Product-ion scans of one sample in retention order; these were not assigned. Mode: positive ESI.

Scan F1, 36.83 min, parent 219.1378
mz <- c(44.918, 54.970, 56.012, 83.092, 83.924, 88.024, 100.122, 101.030, 102.055, 111.045, 112.025, 122.988, 128.988, 130.011, 143.978, 148.128, 155.054, 156.018, 173.144, 174.057, 176.089, 199.793)
intensity <- c(15, 16, 5, 12, 7, 5, 100, 13, 6, 22, 23, 4, 6, 5, 4, 5, 12, 37, 5, 20, 5, 3)

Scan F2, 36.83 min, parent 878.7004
mz <- c(73.008, 85.996, 184.110, 284.846, 299.253, 355.098, 356.262, 359.051, 429.060)
intensity <- c(3, 5, 100, 4, 6, 14, 4, 10, 4)

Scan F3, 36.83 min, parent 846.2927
mz <- c(118.059, 135.134, 149.061, 166.962, 184.068, 221.128, 224.990, 226.963, 238.813, 239.143, 269.049, 280.845, 281.209, 295.043, 295.351, 299.044, 299.894, 312.859, 313.228, 355.070, 369.201, 383.951, 507.124, 547.314, 623.041, 661.052, 746.135, 787.599)
intensity <- c(8, 5, 36, 25, 45, 58, 58, 17, 9, 100, 7, 8, 6, 15, 12, 86, 5, 17, 19, 19, 43, 6, 5, 6, 6, 6, 5, 8)

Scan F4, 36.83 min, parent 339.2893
mz <- c(54.935, 57.021, 67.003, 69.018, 70.026, 71.085, 81.001, 83.097, 84.062, 85.102, 86.109, 95.108, 97.095, 98.090, 101.024, 107.090, 109.126, 111.022, 112.054, 114.088, 121.126, 123.002, 125.011, 135.084, 136.050, 283.122, 304.316, 322.384)
intensity <- c(48, 100, 19, 85, 21, 50, 55, 91, 21, 29, 31, 77, 87, 34, 20, 22, 42, 60, 32, 22, 28, 19, 25, 47, 19, 62, 57, 59)

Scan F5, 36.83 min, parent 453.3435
mz <- c(56.920, 69.055, 71.003, 81.087, 85.027, 91.092, 95.015, 100.038, 110.925, 145.151, 184.070, 209.015, 210.089, 226.112, 227.029, 257.203, 307.105, 336.172, 355.178, 355.756, 369.324, 393.089, 393.398, 397.358, 409.136, 411.396, 435.351, 436.164)
intensity <- c(4, 7, 9, 5, 4, 6, 12, 7, 6, 5, 5, 15, 41, 11, 9, 17, 5, 30, 5, 9, 5, 5, 10, 4, 6, 6, 100, 4)

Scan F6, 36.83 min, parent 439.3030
mz <- c(56.965, 66.994, 71.098, 81.075, 83.025, 85.034, 97.113, 109.103, 123.060, 155.085, 327.158, 327.658, 379.245, 383.167)
intensity <- c(14, 5, 10, 7, 3, 11, 4, 8, 4, 6, 71, 3, 15, 100)

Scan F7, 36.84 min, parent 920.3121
mz <- c(86.072, 87.037, 149.031, 167.067, 220.987, 225.001, 227.048, 238.054, 239.002, 284.885, 295.171, 299.007, 312.869, 369.063, 421.730, 461.400, 474.056, 530.294, 549.610, 565.373, 578.869, 652.567, 750.051, 776.529, 777.031, 814.312, 826.389, 835.850)
intensity <- c(11, 8, 37, 33, 39, 100, 17, 11, 63, 12, 49, 71, 15, 25, 8, 10, 14, 9, 12, 13, 9, 41, 9, 39, 9, 9, 17, 22)

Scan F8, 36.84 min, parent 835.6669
mz <- c(147.010, 184.117, 185.069, 630.548, 652.730, 776.624, 835.675)
intensity <- c(4, 100, 13, 5, 54, 31, 24)

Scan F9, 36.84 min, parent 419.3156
mz <- c(57.036, 57.967, 71.098, 72.069, 82.979, 85.004, 95.110, 96.963, 109.115, 123.110, 141.113, 149.016, 150.065, 150.950, 171.105, 172.122, 201.993, 202.946, 206.829, 239.108, 247.045, 267.062, 274.750, 355.716, 363.164, 384.879, 385.201, 403.249)
intensity <- c(67, 13, 96, 63, 14, 31, 17, 21, 12, 15, 9, 59, 49, 50, 100, 79, 13, 20, 10, 16, 14, 10, 9, 13, 12, 11, 20, 36)

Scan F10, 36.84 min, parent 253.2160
mz <- c(54.937, 56.993, 59.005, 68.948, 71.011, 81.050, 85.013, 95.060, 97.047, 98.993, 107.055, 109.064, 111.049, 120.946, 122.978, 127.046, 137.079, 141.039, 151.094, 168.985, 175.000, 179.058, 192.934, 197.093, 207.103, 211.072, 225.192, 228.943)
intensity <- c(24, 62, 11, 24, 16, 36, 17, 48, 37, 80, 22, 31, 14, 12, 26, 14, 15, 54, 16, 13, 19, 25, 14, 100, 15, 20, 18, 18)

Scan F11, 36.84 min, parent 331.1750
mz <- c(54.919, 56.972, 68.966, 70.946, 73.095, 81.056, 83.017, 85.103, 90.893, 91.959, 95.048, 97.127, 99.021, 108.040, 108.982, 111.024, 117.098, 148.972, 159.031, 161.021, 175.083, 176.978, 226.846, 238.065, 257.044, 271.308, 275.076, 313.298)
intensity <- c(12, 17, 4, 9, 8, 6, 5, 5, 5, 4, 14, 4, 100, 12, 7, 4, 7, 11, 5, 5, 7, 6, 4, 5, 6, 3, 5, 11)

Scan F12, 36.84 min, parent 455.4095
mz <- c(57.066, 70.959, 95.085, 97.044, 125.080, 129.116, 149.164, 155.888, 158.997, 167.121, 175.024, 184.061, 193.077, 194.957, 202.060, 213.089, 231.051, 327.928, 351.254, 354.821, 356.265, 357.745, 358.119, 363.203, 413.746, 419.239, 437.276, 437.656)
intensity <- c(27, 16, 15, 22, 15, 22, 50, 15, 15, 22, 24, 19, 15, 14, 17, 27, 100, 15, 15, 22, 15, 78, 16, 16, 19, 18, 31, 22)

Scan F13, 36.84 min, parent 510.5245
mz <- c(56.930, 70.988, 80.989, 83.088, 85.078, 85.979, 95.004, 96.973, 104.143, 123.121, 142.017, 171.059, 184.103, 209.221, 219.122, 223.026, 241.173, 352.731, 356.739, 371.129, 383.879, 384.196, 384.689, 399.110, 426.670, 427.081, 468.772, 493.478)
intensity <- c(4, 5, 4, 4, 7, 5, 4, 7, 13, 5, 4, 4, 12, 5, 4, 6, 5, 7, 49, 7, 4, 6, 100, 12, 33, 20, 13, 6)

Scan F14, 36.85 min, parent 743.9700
mz <- c(183.999, 240.031, 355.146, 356.844, 384.735, 400.726, 412.782, 427.975, 428.796, 441.803, 454.797, 455.137, 469.686, 470.087, 483.772, 496.810, 497.133, 511.868, 513.094, 515.331, 538.930, 539.599, 571.290, 578.825, 620.341, 620.971, 701.894, 743.974)
intensity <- c(20, 7, 10, 8, 14, 10, 43, 10, 9, 11, 25, 8, 24, 12, 9, 25, 10, 72, 6, 11, 100, 6, 6, 18, 6, 77, 13, 60)

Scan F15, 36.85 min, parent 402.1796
mz <- c(73.018, 91.040, 92.048, 99.012, 99.984, 128.953, 149.010, 150.094, 156.914, 167.025, 167.910, 171.138, 184.961, 221.032, 222.097, 225.144, 225.988, 226.891, 227.967, 239.096, 240.057, 281.979, 295.018, 296.098, 299.057, 300.000, 313.171, 314.059)
intensity <- c(15, 9, 6, 45, 14, 8, 35, 15, 5, 22, 14, 18, 11, 45, 58, 96, 100, 14, 15, 46, 61, 5, 20, 88, 11, 37, 7, 20)

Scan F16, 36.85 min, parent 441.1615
mz <- c(56.956, 71.083, 81.041, 83.039, 93.104, 99.047, 100.948, 101.968, 109.072, 110.987, 115.068, 123.138, 129.075, 134.994, 159.023, 181.103, 199.132, 265.306, 315.057, 352.103, 354.928, 356.934, 358.828, 370.331, 370.942, 381.298, 385.261, 398.880)
intensity <- c(6, 6, 5, 7, 4, 100, 5, 5, 9, 5, 4, 5, 5, 4, 21, 12, 4, 8, 11, 29, 7, 22, 4, 9, 15, 24, 7, 5)

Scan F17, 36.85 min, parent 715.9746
mz <- c(356.767, 371.748, 383.898, 384.710, 399.704, 425.981, 426.837, 440.880, 441.722, 467.746, 468.910, 477.806, 483.796, 484.815, 510.981, 511.792, 514.812, 515.566, 521.876, 523.352, 537.084, 542.921, 547.879, 563.921, 564.984, 578.979, 591.980, 606.078)
intensity <- c(47, 8, 9, 63, 25, 8, 84, 12, 41, 10, 90, 7, 35, 7, 100, 7, 49, 10, 11, 7, 7, 49, 9, 20, 24, 68, 21, 47)

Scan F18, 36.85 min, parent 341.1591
mz <- c(54.923, 57.009, 66.988, 69.034, 71.057, 72.979, 74.958, 80.979, 82.915, 85.077, 90.986, 97.028, 99.069, 108.974, 111.107, 176.966, 211.076, 250.214, 268.986, 280.914, 299.177, 323.132, 325.074)
intensity <- c(17, 25, 3, 5, 15, 83, 5, 11, 9, 7, 82, 4, 100, 5, 4, 4, 5, 5, 3, 4, 3, 4, 41)

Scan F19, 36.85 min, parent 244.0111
mz <- c(54.944, 56.929, 73.051, 83.028, 94.947, 97.087, 110.960, 112.044, 113.050, 129.856, 141.041, 142.005, 160.011, 170.040, 184.032, 188.027, 198.149, 199.033, 216.055, 226.088)
intensity <- c(79, 4, 23, 100, 5, 4, 3, 9, 4, 3, 6, 6, 18, 5, 4, 5, 6, 3, 13, 8)

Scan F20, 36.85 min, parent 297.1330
mz <- c(54.955, 57.037, 69.009, 71.047, 72.990, 74.979, 81.073, 83.022, 85.064, 91.059, 92.043, 93.077, 95.097, 97.038, 107.025, 109.112, 111.113, 121.073, 133.119, 198.900, 225.077, 226.054, 227.028, 228.997, 267.033, 279.265, 281.026, 283.049)
intensity <- c(21, 28, 9, 9, 27, 9, 16, 10, 6, 24, 5, 11, 10, 7, 4, 4, 9, 6, 4, 5, 35, 20, 100, 14, 5, 7, 10, 18)

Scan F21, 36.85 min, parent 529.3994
mz <- c(80.077, 86.066, 86.995, 102.065, 103.053, 104.052, 105.028, 158.956, 184.043, 185.073, 279.078, 285.049, 369.237, 369.763, 389.042, 457.195, 512.381, 512.949, 513.491)
intensity <- c(4, 7, 4, 10, 5, 77, 23, 4, 100, 33, 4, 5, 26, 4, 3, 6, 28, 4, 8)

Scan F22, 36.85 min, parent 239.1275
mz <- c(44.942, 56.952, 58.901, 69.000, 71.054, 72.977, 80.956, 83.078, 85.009, 89.038, 91.016, 95.098, 97.108, 105.006, 109.064, 121.052, 123.069, 137.046, 151.034, 157.111, 161.035, 163.112, 164.957, 167.087, 183.030, 197.057, 210.961, 221.079)
intensity <- c(29, 43, 6, 8, 5, 40, 10, 8, 8, 24, 48, 23, 9, 29, 10, 9, 10, 7, 10, 6, 7, 8, 6, 7, 7, 7, 7, 100)

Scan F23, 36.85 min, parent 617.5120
mz <- c(80.951, 95.060, 102.136, 123.057, 226.021, 229.234, 279.079, 356.684, 361.377, 384.397, 384.830, 385.663, 399.762, 400.671, 427.884, 428.315, 441.926, 442.724, 443.222, 468.918, 469.775, 470.207, 484.976, 508.767, 511.815, 526.976, 553.886, 599.529)
intensity <- c(19, 15, 11, 10, 13, 14, 14, 14, 10, 13, 11, 100, 22, 42, 30, 14, 9, 37, 9, 10, 35, 21, 9, 11, 48, 22, 31, 16)

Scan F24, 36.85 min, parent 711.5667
mz <- c(80.979, 82.965, 92.981, 108.938, 121.003, 183.803, 225.151, 264.273, 298.994, 412.393, 422.685, 430.467, 449.933, 464.750, 506.808, 511.384, 528.452, 536.059, 538.586, 560.964, 570.532, 599.203, 617.218, 693.754)
intensity <- c(6, 5, 4, 3, 5, 3, 3, 3, 4, 6, 8, 4, 3, 6, 6, 3, 9, 4, 4, 4, 100, 3, 5, 12)

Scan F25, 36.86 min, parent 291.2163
mz <- c(56.914, 58.981, 81.036, 82.955, 84.884, 95.020, 97.031, 99.054, 105.067, 106.981, 109.035, 121.071, 122.890, 135.050, 162.892, 164.887, 171.049, 175.114, 188.967, 197.049, 212.938, 217.195, 231.016, 243.198, 244.858, 245.272, 248.963, 273.284)
intensity <- c(22, 12, 14, 10, 10, 8, 10, 8, 29, 12, 20, 100, 13, 16, 10, 8, 7, 15, 14, 46, 15, 10, 14, 8, 7, 8, 10, 28)

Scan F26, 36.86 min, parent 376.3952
mz <- c(56.974, 66.991, 71.086, 81.008, 83.067, 84.991, 91.017, 96.112, 98.877, 109.095, 110.968, 119.026, 123.069, 133.019, 135.142, 136.130, 147.058, 149.099, 156.980, 161.040, 168.897, 175.106, 213.161, 229.273, 254.319, 319.876, 341.356, 359.167)
intensity <- c(56, 35, 37, 20, 17, 25, 18, 20, 20, 68, 21, 22, 35, 18, 33, 17, 76, 32, 22, 37, 18, 16, 17, 21, 17, 20, 100, 30)

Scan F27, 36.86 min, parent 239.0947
mz <- c(56.906, 57.947, 68.905, 70.975, 72.967, 73.995, 81.003, 88.951, 91.055, 92.078, 95.029, 96.896, 103.072, 105.053, 108.961, 123.930, 137.831, 139.059, 142.006, 158.108, 161.962, 166.013, 184.078, 195.023, 197.986, 212.181, 222.023, 223.002)
intensity <- c(41, 12, 18, 14, 58, 21, 11, 15, 39, 28, 12, 24, 13, 17, 12, 24, 10, 12, 24, 37, 12, 14, 21, 10, 10, 11, 100, 10)

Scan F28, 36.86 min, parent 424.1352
mz <- c(56.962, 70.019, 85.049, 89.011, 96.980, 99.066, 129.007, 133.047, 140.965, 148.193, 202.173, 238.935, 239.247, 307.733, 352.310, 353.800, 354.222, 355.766, 364.354, 368.080, 381.810, 406.088)
intensity <- c(4, 3, 8, 7, 4, 100, 4, 5, 3, 4, 4, 3, 6, 4, 4, 18, 9, 4, 4, 4, 7, 7)

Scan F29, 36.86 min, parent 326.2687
mz <- c(56.978, 58.970, 61.992, 69.004, 71.052, 83.068, 83.981, 85.047, 87.041, 88.107, 94.944, 101.024, 102.025, 117.103, 121.026, 159.872, 165.044, 179.017, 183.060, 193.129, 202.108, 207.038, 209.932, 242.042, 281.296, 283.953, 290.175, 309.321)
intensity <- c(52, 100, 11, 15, 33, 8, 8, 32, 9, 44, 14, 9, 13, 26, 51, 7, 7, 8, 42, 10, 7, 8, 13, 41, 6, 11, 9, 9)

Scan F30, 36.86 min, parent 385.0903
mz <- c(72.998, 91.044, 99.034, 102.112, 148.985, 167.020, 221.134, 225.036, 227.079, 239.037, 281.062, 295.160, 299.015, 313.154, 356.712)
intensity <- c(16, 15, 5, 5, 20, 16, 37, 100, 13, 45, 4, 14, 24, 4, 80)

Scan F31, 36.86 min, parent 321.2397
mz <- c(55.004, 56.985, 67.051, 69.073, 71.041, 81.096, 83.036, 84.975, 95.068, 97.053, 99.005, 107.098, 109.112, 111.124, 121.035, 123.078, 125.075, 133.048, 135.111, 137.131, 146.994, 149.016, 151.186, 170.951, 233.273, 247.078, 275.080, 303.200)
intensity <- c(21, 41, 15, 39, 26, 37, 48, 17, 52, 46, 100, 19, 54, 36, 29, 27, 12, 10, 18, 17, 12, 18, 12, 12, 13, 13, 14, 31)

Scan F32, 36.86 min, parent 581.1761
mz <- c(72.961, 123.103, 143.035, 147.174, 197.075, 197.938, 322.140, 354.038, 373.325, 382.151, 396.954, 397.833, 410.963, 412.130, 423.790, 435.829, 465.331, 465.780, 466.240, 476.184, 507.169, 507.747, 520.254, 526.207, 529.346, 539.788, 540.220, 549.939)
intensity <- c(11, 11, 12, 13, 58, 18, 12, 26, 11, 36, 17, 13, 34, 100, 91, 10, 15, 79, 10, 10, 15, 64, 18, 18, 14, 11, 24, 24)

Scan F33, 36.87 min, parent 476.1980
mz <- c(88.098, 91.045, 97.056, 142.073, 149.002, 167.139, 167.959, 220.965, 221.976, 223.075, 224.062, 226.030, 226.963, 227.998, 239.070, 240.105, 240.999, 242.047, 284.107, 296.164, 297.020, 298.163, 299.894, 301.148, 302.088, 371.176, 372.124, 412.483)
intensity <- c(20, 17, 18, 100, 41, 24, 28, 24, 68, 45, 20, 47, 54, 33, 25, 49, 36, 41, 31, 29, 21, 36, 29, 31, 36, 17, 79, 24)

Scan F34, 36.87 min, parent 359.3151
mz <- c(56.926, 71.074, 72.989, 83.114, 91.032, 94.996, 99.077, 100.061, 109.032, 111.085, 177.106, 226.072, 269.128, 270.104, 341.113)
intensity <- c(6, 8, 6, 3, 4, 4, 100, 44, 3, 3, 6, 5, 5, 16, 9)

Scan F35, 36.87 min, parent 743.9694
mz <- c(184.013, 185.116, 286.336, 358.691, 402.829, 413.761, 414.789, 428.659, 429.528, 429.920, 456.730, 471.863, 498.755, 512.837, 513.842, 527.918, 539.934, 540.941, 541.364, 563.624, 580.775, 622.917, 623.455, 667.958, 689.679, 704.117)
intensity <- c(37, 5, 100, 3, 4, 6, 17, 4, 4, 3, 6, 12, 14, 3, 25, 11, 4, 34, 3, 5, 7, 36, 3, 4, 6, 3)

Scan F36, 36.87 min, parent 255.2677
mz <- c(54.961, 56.983, 68.956, 70.992, 81.116, 83.037, 84.959, 95.103, 97.092, 98.968, 107.043, 111.112, 114.046, 121.135, 123.151, 133.157, 139.012, 142.094, 149.038, 152.955, 157.038, 158.993, 171.152, 173.218, 181.071, 195.155, 199.186, 213.090)
intensity <- c(64, 100, 68, 42, 39, 65, 19, 51, 56, 28, 29, 32, 27, 22, 42, 20, 20, 33, 36, 22, 23, 22, 37, 22, 26, 57, 86, 29)

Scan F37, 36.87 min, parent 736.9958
mz <- c(183.895, 228.896, 255.083, 267.101, 356.823, 383.754, 384.748, 386.207, 399.737, 408.765, 422.148, 426.206, 426.839, 449.180, 449.745, 468.912, 500.147, 510.850, 537.812, 538.587, 552.918, 582.470, 584.979, 616.888, 619.731, 620.052, 658.840, 692.649)
intensity <- c(15, 46, 14, 12, 23, 19, 31, 16, 22, 12, 16, 14, 52, 38, 12, 23, 12, 40, 16, 12, 37, 14, 12, 17, 23, 27, 100, 17)

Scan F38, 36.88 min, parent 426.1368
mz <- c(71.103, 85.079, 86.025, 88.033, 101.051, 102.108, 109.064, 159.030, 183.996, 201.068, 201.915, 203.187, 228.979, 239.233, 270.944, 271.280, 285.210, 325.907, 348.940, 349.296, 356.023, 357.164, 357.887, 366.338, 369.744, 370.062, 383.736, 397.816)
intensity <- c(12, 9, 8, 8, 57, 8, 8, 11, 7, 7, 7, 7, 29, 7, 25, 10, 7, 7, 11, 10, 100, 14, 11, 10, 11, 15, 82, 12)

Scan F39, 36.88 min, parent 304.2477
mz <- c(68.930, 73.998, 81.008, 83.048, 87.886, 97.068, 99.065, 107.116, 109.059, 113.058, 123.047, 135.005, 143.050, 160.005, 187.199, 192.214, 199.257, 202.255, 211.034, 215.056, 216.022, 231.152, 241.114, 258.147, 261.775, 276.061, 286.188, 287.265)
intensity <- c(100, 8, 5, 9, 13, 11, 33, 5, 11, 30, 6, 14, 14, 9, 7, 5, 10, 5, 6, 13, 8, 5, 7, 6, 5, 8, 13, 9)

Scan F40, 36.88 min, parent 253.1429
mz <- c(54.995, 56.941, 58.944, 67.001, 68.961, 81.093, 85.018, 88.863, 95.059, 97.047, 99.030, 111.054, 119.075, 120.990, 122.930, 133.042, 137.016, 141.037, 154.983, 157.020, 169.035, 175.052, 179.085, 197.103, 211.138, 225.101, 228.951, 235.023)
intensity <- c(8, 66, 11, 14, 27, 23, 16, 8, 34, 12, 67, 9, 7, 7, 16, 10, 9, 65, 21, 8, 12, 17, 32, 100, 7, 12, 12, 17)

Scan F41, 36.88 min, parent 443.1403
mz <- c(56.973, 71.052, 121.083, 139.091, 185.138, 203.079)
intensity <- c(7, 11, 6, 14, 27, 100)

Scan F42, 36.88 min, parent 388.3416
mz <- c(56.911, 72.954, 73.968, 91.033, 95.045, 100.997, 111.051, 129.060, 147.011, 148.896, 166.836, 201.948, 221.986, 225.049, 226.049, 227.188, 227.913, 240.074, 241.210, 242.095, 285.041, 298.054, 298.990, 301.910, 355.161, 360.743, 361.093, 371.114)
intensity <- c(20, 11, 4, 5, 4, 29, 62, 100, 49, 7, 4, 5, 6, 6, 15, 21, 15, 8, 6, 6, 11, 5, 6, 4, 16, 6, 4, 4)

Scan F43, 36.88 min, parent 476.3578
mz <- c(73.044, 91.038, 149.041, 167.055, 221.099, 223.096, 225.034, 227.016, 239.064, 281.040, 284.842, 295.142, 298.990, 313.118, 355.009, 369.115, 381.342)
intensity <- c(13, 11, 57, 50, 78, 6, 93, 18, 100, 20, 4, 75, 93, 18, 13, 70, 20)

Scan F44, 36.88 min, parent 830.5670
mz <- c(109.103, 124.933, 147.036, 184.057, 284.991, 286.731, 511.535, 550.456, 570.646, 603.765, 625.536, 647.514, 648.096, 771.568)
intensity <- c(4, 3, 9, 99, 7, 3, 4, 6, 9, 3, 7, 100, 4, 27)

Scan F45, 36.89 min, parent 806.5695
mz <- c(146.904, 184.062, 601.663, 623.634, 747.523)
intensity <- c(5, 100, 3, 14, 6)

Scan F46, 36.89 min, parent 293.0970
mz <- c(56.894, 58.970, 71.063, 97.110, 101.049, 109.115, 121.119, 123.048, 135.083, 149.059, 166.997, 177.220, 193.032, 196.834, 197.168, 205.033, 209.146, 257.311, 275.247, 278.755)
intensity <- c(7, 5, 4, 8, 55, 4, 4, 100, 4, 26, 4, 3, 4, 4, 9, 4, 5, 4, 3, 4)

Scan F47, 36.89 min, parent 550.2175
mz <- c(167.054, 221.022, 222.039, 223.077, 224.050, 224.904, 226.085, 226.988, 239.037, 240.020, 240.996, 242.018, 295.986, 297.116, 299.992, 300.961, 301.996, 355.816, 356.787, 370.090, 372.238, 383.731, 384.753, 426.846, 468.868, 497.313, 510.854)
intensity <- c(5, 8, 7, 9, 3, 3, 4, 4, 12, 13, 13, 7, 7, 6, 4, 4, 3, 6, 33, 4, 7, 4, 100, 65, 35, 5, 16)

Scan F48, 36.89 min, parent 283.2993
mz <- c(54.948, 57.013, 88.069, 142.027)
intensity <- c(11, 3, 39, 100)

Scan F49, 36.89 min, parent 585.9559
mz <- c(256.088, 354.184, 356.027, 358.898, 370.188, 370.818, 386.740, 387.295, 387.650, 387.989, 396.848, 398.007, 403.314, 413.000, 426.488, 428.696, 429.802, 438.812, 439.932, 454.703, 455.102, 471.701, 472.111, 481.847, 496.971, 513.862, 528.463, 555.999)
intensity <- c(15, 16, 84, 28, 14, 76, 32, 41, 50, 33, 37, 75, 14, 33, 15, 47, 59, 37, 100, 73, 36, 43, 30, 23, 21, 25, 15, 38)

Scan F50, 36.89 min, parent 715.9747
mz <- c(356.667, 357.670, 384.785, 385.841, 399.731, 400.725, 401.890, 426.824, 427.867, 442.136, 442.879, 469.097, 469.959, 484.896, 496.768, 511.130, 512.014, 514.762, 515.916, 522.851, 537.852, 543.082, 543.874, 550.931, 565.752, 579.917, 592.941, 606.985)
intensity <- c(12, 23, 32, 77, 16, 39, 12, 40, 100, 12, 40, 17, 35, 48, 13, 14, 80, 18, 46, 18, 15, 16, 28, 12, 20, 53, 33, 59)

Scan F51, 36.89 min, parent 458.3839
mz <- c(56.912, 71.074, 73.916, 84.968, 88.104, 89.022, 99.023, 109.008, 119.149, 123.080, 127.130, 133.089, 135.141, 146.995, 152.988, 157.078, 163.012, 181.091, 185.036, 194.235, 199.102, 203.040, 302.068, 308.363, 315.382, 357.362, 358.668, 402.368)
intensity <- c(11, 8, 8, 5, 12, 8, 7, 18, 5, 9, 100, 6, 8, 6, 21, 5, 6, 37, 6, 5, 13, 34, 9, 64, 16, 6, 9, 9)

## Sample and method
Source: Homo sapiens
Acquired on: Orbitrap Eclipse
Preparation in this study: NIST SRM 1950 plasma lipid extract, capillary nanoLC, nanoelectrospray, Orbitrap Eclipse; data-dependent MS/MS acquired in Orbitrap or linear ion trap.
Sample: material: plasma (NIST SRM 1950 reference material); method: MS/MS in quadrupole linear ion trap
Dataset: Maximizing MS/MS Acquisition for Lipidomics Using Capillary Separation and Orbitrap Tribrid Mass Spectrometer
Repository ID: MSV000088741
